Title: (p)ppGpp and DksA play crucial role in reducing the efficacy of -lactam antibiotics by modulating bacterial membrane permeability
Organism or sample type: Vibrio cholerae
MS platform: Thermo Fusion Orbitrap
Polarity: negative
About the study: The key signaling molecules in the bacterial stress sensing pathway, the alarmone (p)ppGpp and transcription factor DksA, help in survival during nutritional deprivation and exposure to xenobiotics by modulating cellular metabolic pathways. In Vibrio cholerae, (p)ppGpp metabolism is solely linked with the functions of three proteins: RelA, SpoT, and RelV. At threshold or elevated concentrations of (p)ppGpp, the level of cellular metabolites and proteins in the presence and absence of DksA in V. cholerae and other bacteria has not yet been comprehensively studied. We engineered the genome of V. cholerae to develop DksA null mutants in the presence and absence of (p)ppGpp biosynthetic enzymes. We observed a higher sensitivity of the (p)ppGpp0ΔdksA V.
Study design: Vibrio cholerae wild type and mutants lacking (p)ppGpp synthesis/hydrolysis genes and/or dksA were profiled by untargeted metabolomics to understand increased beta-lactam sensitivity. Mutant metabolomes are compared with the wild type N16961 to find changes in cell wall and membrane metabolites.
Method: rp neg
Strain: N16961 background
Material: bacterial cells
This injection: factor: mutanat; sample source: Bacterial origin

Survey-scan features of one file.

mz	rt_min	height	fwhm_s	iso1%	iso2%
112.9991	5.77	1.4e4	18	-	-
163.9287	5.77	5.6e3	57	-	-
111.0086	5.77	4.2e3	30	-	-
433.8371	5.77	4.1e3	28	-	-
90.9955	5.80	1.2e4	30	-	-
91.2350	5.80	8.4e3	20	-	-
90.7730	5.80	7.0e3	85	-	-
184.9503	5.80	4.9e3	66	-	-
146.9828	5.80	3.8e3	25	-	-
553.8746	5.80	3.4e3	16	-	-
91.0141	5.83	1.7e4	18	-	-
394.5296	5.83	1.4e4	7	-	-
790.0663	5.83	1.3e4	9	-	-
808.0773	5.83	1.1e4	7	-	-
114.9896	5.83	8.4e3	12	-	-
224.9088	5.83	4.3e3	27	-	-
284.9248	5.83	4.0e3	37	-	-
245.8950	5.83	3.7e3	20	-	-
213.9151	5.83	3.3e3	16	-	-
288.9147	5.83	2.4e3	13	-	-
150.9467	5.86	3.8e3	25	-	-
501.8243	5.86	3.3e3	27	-	-
343.8673	5.86	3.2e3	18	-	-
90.9525	5.86	3.2e3	23	-	-
122.8940	5.86	3.0e3	12	-	-
297.8620	5.86	2.5e3	9	-	-
365.8837	5.89	5.1e3	28	-	-
139.0399	5.89	4.6e3	12	-	-
297.9008	5.89	4.2e3	27	-	-
617.2261	5.89	4.0e3	32	-	-
320.8645	5.89	3.5e3	30	-	-
130.9574	5.89	3.1e3	18	-	-
320.8865	5.92	6.3e3	32	-	-
155.0712	5.92	5.1e3	87	-	-
169.0505	5.92	4.6e3	99	-	-
177.0404	5.92	3.0e3	39	-	-
140.9860	5.95	1.7e4	305	-	-
91.0146	5.95	1.2e4	14	-	-
134.9878	5.95	3.7e3	36	-	-
388.8740	5.95	3.3e3	34	-	-
718.8559	5.95	2.8e3	18	-	-
88.0120	5.98	3.4e3	27	-	-
511.7924	5.98	3.1e3	18	-	-
611.8125	5.98	3.1e3	14	-	-
268.0440	6.01	5.4e3	14	-	-
598.8542	6.01	5.4e3	67	-	-
615.8442	6.01	3.6e3	21	-	-
356.8309	6.01	3.2e3	20	-	-
146.9876	6.04	4.3e3	12	-	-
193.9520	6.04	4.0e3	34	-	-
315.8776	6.04	3.4e3	16	-	-
92.0097	6.04	3.2e3	27	-	-
201.1133	6.04	3.1e3	14	-	-
438.5843	6.04	2.9e3	16	-	-
123.0198	6.04	2.9e3	30	-	-
784.1506	6.07	2.3e4	9	-	-
306.9244	6.07	4.3e3	154	-	-
174.8287	6.07	3.9e3	9	-	-
91.0546	6.07	3.5e3	30	-	-
357.8732	6.07	3.4e3	11	-	-
146.9324	6.07	2.6e3	11	-	-
211.9181	6.10	9.2e3	232	-	-
179.9812	6.10	4.1e3	11	-	-
622.8786	6.10	3.8e3	16	-	-
449.8559	6.10	3.5e3	18	-	-
114.9896	6.13	8.9e3	21	-	-
435.9062	6.13	3.9e3	41	-	-
579.8407	6.13	3.0e3	14	-	-
222.9498	6.16	3.9e3	9	-	-
139.0399	6.16	3.4e3	11	-	-
330.8994	6.19	4.6e3	122	-	-
357.8898	6.19	3.4e3	16	-	-
338.9889	6.19	3.3e3	19	-	-
90.9527	6.19	2.6e3	9	-	-
74.0245	6.19	2.4e3	12	-	-
207.9761	6.22	3.5e3	21	-	-
455.8642	6.22	3.1e3	23	-	-
185.1183	6.22	3.0e3	16	-	-
616.8618	6.22	2.9e3	16	-	-
172.9413	6.22	2.8e3	32	-	-
85.0293	6.22	2.6e3	19	-	-
90.9928	6.25	1.6e4	14	-	-
598.1611	6.25	1.0e4	5	-	-
320.8865	6.25	6.0e3	76	-	-
201.0768	6.25	4.9e3	34	-	-
223.8396	6.25	4.6e3	32	-	-
100.0038	6.25	4.5e3	67	-	-
73.0293	6.25	4.3e3	90	-	-
181.9765	6.25	4.1e3	46	-	-
424.9117	6.25	3.3e3	19	-	-
428.8718	6.25	3.3e3	16	-	-
592.8374	6.25	3.2e3	37	-	-
292.9089	6.28	3.4e3	37	-	-
206.9886	6.28	3.3e3	12	-	-
385.8679	6.28	3.2e3	27	-	-
90.9943	6.31	9.8e3	11	-	-
78.9588	6.31	4.6e3	172	-	-
191.9307	6.31	4.1e3	30	-	-
284.9248	6.31	4.0e3	14	-	-
666.8417	6.31	3.2e3	32	-	-
